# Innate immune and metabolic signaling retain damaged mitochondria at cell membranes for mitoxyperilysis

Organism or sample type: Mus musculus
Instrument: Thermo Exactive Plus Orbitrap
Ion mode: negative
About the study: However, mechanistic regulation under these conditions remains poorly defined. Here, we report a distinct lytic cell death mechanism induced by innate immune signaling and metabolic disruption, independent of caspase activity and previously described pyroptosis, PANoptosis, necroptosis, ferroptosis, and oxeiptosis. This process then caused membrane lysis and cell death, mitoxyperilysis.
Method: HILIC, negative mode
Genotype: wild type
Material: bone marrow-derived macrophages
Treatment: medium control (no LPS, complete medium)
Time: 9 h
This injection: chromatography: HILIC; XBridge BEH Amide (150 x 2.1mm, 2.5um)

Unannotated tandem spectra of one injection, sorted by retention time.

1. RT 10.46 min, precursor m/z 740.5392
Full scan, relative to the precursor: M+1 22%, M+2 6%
# mass, relative abundance
78.959, 62
168.043, 100
169.047, 13
688.551, 23
690.558, 3

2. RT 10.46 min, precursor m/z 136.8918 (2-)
# mass, relative abundance
59.856, 1
79.957, 1
93.035, 4
99.926, 1
136.892, 100

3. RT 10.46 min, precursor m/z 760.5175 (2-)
# mass, relative abundance
78.959, 55
96.970, 8
152.996, 93
253.218, 33
255.233, 85
281.249, 39
283.264, 100
391.226, 4
419.258, 3

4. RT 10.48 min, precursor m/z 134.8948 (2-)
# mass, relative abundance
99.926, 2
134.895, 100

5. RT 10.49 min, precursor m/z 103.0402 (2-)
# mass, relative abundance
57.034, 13
59.013, 17
73.029, 100
103.040, 38

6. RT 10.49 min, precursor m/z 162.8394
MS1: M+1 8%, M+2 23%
# mass, relative abundance
97.873, 1
119.050, 6
135.045, 1
136.008, 2
147.827, 1
162.839, 100

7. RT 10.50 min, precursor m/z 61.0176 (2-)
# mass, relative abundance
61.018, 100

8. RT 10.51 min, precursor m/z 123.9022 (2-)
# mass, relative abundance
79.957, 1
123.902, 100

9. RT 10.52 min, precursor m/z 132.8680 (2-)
# mass, relative abundance
75.009, 1
132.868, 100

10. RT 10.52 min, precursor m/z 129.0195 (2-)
# mass, relative abundance
85.029, 100
129.020, 10

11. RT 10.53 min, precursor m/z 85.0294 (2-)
# mass, relative abundance
53.235, 1
55.938, 1
76.684, 1
85.029, 100

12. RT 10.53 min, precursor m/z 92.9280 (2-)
# mass, relative abundance
91.631, 1
91.634, 1
92.928, 100
93.035, 34

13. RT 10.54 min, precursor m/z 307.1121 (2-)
# mass, relative abundance
57.034, 14
82.017, 7
83.025, 11
91.055, 82
98.025, 6
111.093, 3
117.035, 9
128.054, 4
137.072, 25
158.061, 6
161.025, 100
229.135, 86
250.064, 66

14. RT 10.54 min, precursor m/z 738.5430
# mass, relative abundance
78.959, 60
168.043, 100
169.047, 11
688.552, 26

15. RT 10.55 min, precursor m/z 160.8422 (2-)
# mass, relative abundance
116.929, 2
142.925, 1
160.842, 100

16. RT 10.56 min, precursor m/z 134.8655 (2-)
# mass, relative abundance
99.926, 1
134.866, 100

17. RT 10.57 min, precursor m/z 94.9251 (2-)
# mass, relative abundance
76.970, 5
79.957, 72
94.925, 100

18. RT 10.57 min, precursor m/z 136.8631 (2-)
# mass, relative abundance
93.035, 1
136.863, 100

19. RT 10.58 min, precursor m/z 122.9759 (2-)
# mass, relative abundance
64.970, 3
79.957, 60
94.981, 56
122.976, 100

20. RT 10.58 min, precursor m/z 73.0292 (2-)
# mass, relative abundance
51.361, 1
52.127, 1
54.006, 1
55.018, 4
55.124, 1
55.184, 1
56.253, 1
56.824, 1
60.161, 1
61.593, 1
69.377, 1
73.029, 100

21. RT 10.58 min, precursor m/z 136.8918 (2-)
# mass, relative abundance
93.035, 3
136.892, 100

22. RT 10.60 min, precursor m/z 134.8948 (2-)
# mass, relative abundance
99.926, 1
134.895, 100

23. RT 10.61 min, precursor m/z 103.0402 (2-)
# mass, relative abundance
57.034, 68
59.013, 40
73.029, 84
85.029, 22
101.025, 8
103.040, 100

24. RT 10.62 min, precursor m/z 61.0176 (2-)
# mass, relative abundance
61.018, 100

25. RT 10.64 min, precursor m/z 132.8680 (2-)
# mass, relative abundance
132.868, 100
132.900, 3
133.051, 1

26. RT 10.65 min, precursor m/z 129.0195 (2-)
# mass, relative abundance
85.029, 100
129.020, 11

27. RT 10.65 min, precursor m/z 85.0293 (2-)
# mass, relative abundance
52.145, 1
52.575, 1
56.827, 1
59.473, 1
61.039, 1
82.036, 1
85.029, 100
99.840, 1

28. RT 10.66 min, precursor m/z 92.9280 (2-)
# mass, relative abundance
71.183, 1
88.431, 1
90.595, 1
92.928, 100

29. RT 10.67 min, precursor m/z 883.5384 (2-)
# mass, relative abundance
78.959, 27
96.970, 8
152.996, 29
223.002, 13
241.012, 66
259.023, 7
259.243, 7
281.249, 100
297.038, 6
303.233, 61
315.049, 5
417.242, 4
579.295, 4

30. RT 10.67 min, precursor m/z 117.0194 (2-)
# mass, relative abundance
73.029, 100
99.009, 9
99.926, 17
117.019, 32

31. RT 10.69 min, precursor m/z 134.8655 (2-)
# mass, relative abundance
99.926, 1
134.866, 100

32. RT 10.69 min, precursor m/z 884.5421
# mass, relative abundance
78.959, 46
96.970, 14
152.996, 46
223.002, 19
241.012, 94
242.016, 13
259.022, 11
259.243, 8
260.247, 5
281.249, 100
282.252, 59
283.264, 11
297.038, 9
303.233, 59
304.237, 38
315.049, 6
417.241, 4
418.245, 3

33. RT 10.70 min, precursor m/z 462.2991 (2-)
# mass, relative abundance
78.959, 81
140.012, 75
152.996, 8
196.038, 100
265.254, 51
401.247, 11
462.299, 42

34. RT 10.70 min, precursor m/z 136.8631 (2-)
# mass, relative abundance
91.633, 1
93.034, 2
136.863, 100

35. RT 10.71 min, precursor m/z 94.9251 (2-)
# mass, relative abundance
76.970, 7
79.957, 90
94.925, 100

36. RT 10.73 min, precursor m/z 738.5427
# mass, relative abundance
78.959, 62
168.043, 100
169.047, 11
688.551, 26

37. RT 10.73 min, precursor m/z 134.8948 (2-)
# mass, relative abundance
91.634, 1
99.926, 2
134.895, 100

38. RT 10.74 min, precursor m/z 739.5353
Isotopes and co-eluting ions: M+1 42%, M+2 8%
# mass, relative abundance
78.959, 56
168.043, 100
169.047, 5
687.548, 18
689.555, 6

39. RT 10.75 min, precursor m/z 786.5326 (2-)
# mass, relative abundance
78.959, 38
96.970, 6
152.996, 71
279.233, 17
281.249, 100
283.264, 56

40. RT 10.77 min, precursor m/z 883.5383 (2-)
# mass, relative abundance
78.959, 32
96.970, 9
152.996, 32
223.002, 14
241.012, 70
255.233, 7
259.022, 8
259.243, 7
281.249, 100
283.264, 4
297.038, 6
303.233, 62
315.049, 5
417.242, 4
579.295, 4

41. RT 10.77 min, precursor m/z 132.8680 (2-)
# mass, relative abundance
75.008, 1
132.868, 100

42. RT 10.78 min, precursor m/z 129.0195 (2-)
# mass, relative abundance
85.029, 100
129.020, 10

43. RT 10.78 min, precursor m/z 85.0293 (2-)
# mass, relative abundance
53.790, 1
56.799, 1
63.832, 1
64.207, 1
71.346, 1
85.029, 100
95.694, 1

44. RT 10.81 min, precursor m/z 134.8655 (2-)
# mass, relative abundance
99.926, 1
134.866, 100

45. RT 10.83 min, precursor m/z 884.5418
# mass, relative abundance
78.959, 47
96.970, 16
152.996, 49
223.002, 21
224.005, 4
241.012, 100
242.015, 15
255.233, 16
256.236, 8
259.022, 10
259.243, 8
260.246, 4
281.249, 90
282.252, 52
283.265, 18
297.039, 10
303.233, 56
304.237, 33
305.249, 3
315.049, 7
329.249, 6
330.253, 4

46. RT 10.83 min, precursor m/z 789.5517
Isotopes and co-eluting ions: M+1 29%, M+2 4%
# mass, relative abundance
78.959, 52
96.970, 9
152.996, 81
153.999, 8
281.249, 32
282.252, 25
283.264, 100
284.268, 69

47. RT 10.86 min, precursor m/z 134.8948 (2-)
# mass, relative abundance
91.632, 1
99.926, 1
134.895, 100

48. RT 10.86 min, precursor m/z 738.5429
# mass, relative abundance
78.959, 59
168.043, 100
169.047, 11
688.552, 24

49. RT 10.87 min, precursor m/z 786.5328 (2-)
# mass, relative abundance
78.959, 41
96.970, 6
152.996, 76
279.233, 21
281.249, 100
283.264, 64

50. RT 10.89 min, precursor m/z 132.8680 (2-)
# mass, relative abundance
75.008, 1
132.868, 100

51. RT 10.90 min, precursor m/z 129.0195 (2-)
# mass, relative abundance
85.029, 100
129.020, 10

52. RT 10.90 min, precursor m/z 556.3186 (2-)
# mass, relative abundance
78.959, 3
224.070, 12
281.249, 100

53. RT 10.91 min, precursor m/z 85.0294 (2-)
# mass, relative abundance
58.995, 1
62.841, 1
64.367, 1
69.916, 1
85.029, 100
91.010, 1
97.349, 1

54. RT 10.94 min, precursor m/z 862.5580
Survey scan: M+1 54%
# mass, relative abundance
78.959, 23
96.970, 7
152.996, 25
223.002, 11
241.012, 49
242.016, 8
259.022, 5
279.233, 6
280.237, 4
281.249, 100
282.252, 67
283.265, 6
284.268, 3
297.038, 5

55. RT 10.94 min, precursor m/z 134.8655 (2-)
# mass, relative abundance
91.634, 1
99.926, 1
134.866, 100

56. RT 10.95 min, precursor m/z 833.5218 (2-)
# mass, relative abundance
78.959, 31
96.970, 9
152.996, 34
223.002, 17
241.012, 71
253.217, 97
255.233, 21
259.022, 8
279.233, 24
281.249, 100
297.038, 8
315.049, 4
417.242, 5

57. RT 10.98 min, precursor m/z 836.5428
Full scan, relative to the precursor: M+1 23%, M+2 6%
# mass, relative abundance
78.959, 52
96.970, 13
152.996, 66
153.999, 4
223.002, 21
241.012, 88
242.016, 14
253.218, 9
254.221, 5
255.233, 95
256.237, 56
259.022, 9
281.249, 100
282.252, 69
283.265, 42
284.268, 8
297.038, 9
315.049, 5
329.249, 5
391.226, 6
554.283, 4
836.543, 4

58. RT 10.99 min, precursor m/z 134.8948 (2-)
# mass, relative abundance
99.926, 1
134.895, 100

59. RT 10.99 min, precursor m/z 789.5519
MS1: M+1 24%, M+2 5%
# mass, relative abundance
78.959, 52
96.970, 9
152.996, 81
153.999, 7
281.249, 34
282.252, 26
283.264, 100
284.268, 75
419.257, 3

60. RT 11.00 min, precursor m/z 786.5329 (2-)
# mass, relative abundance
78.959, 40
96.970, 7
152.996, 74
279.233, 21
281.249, 100
283.264, 63
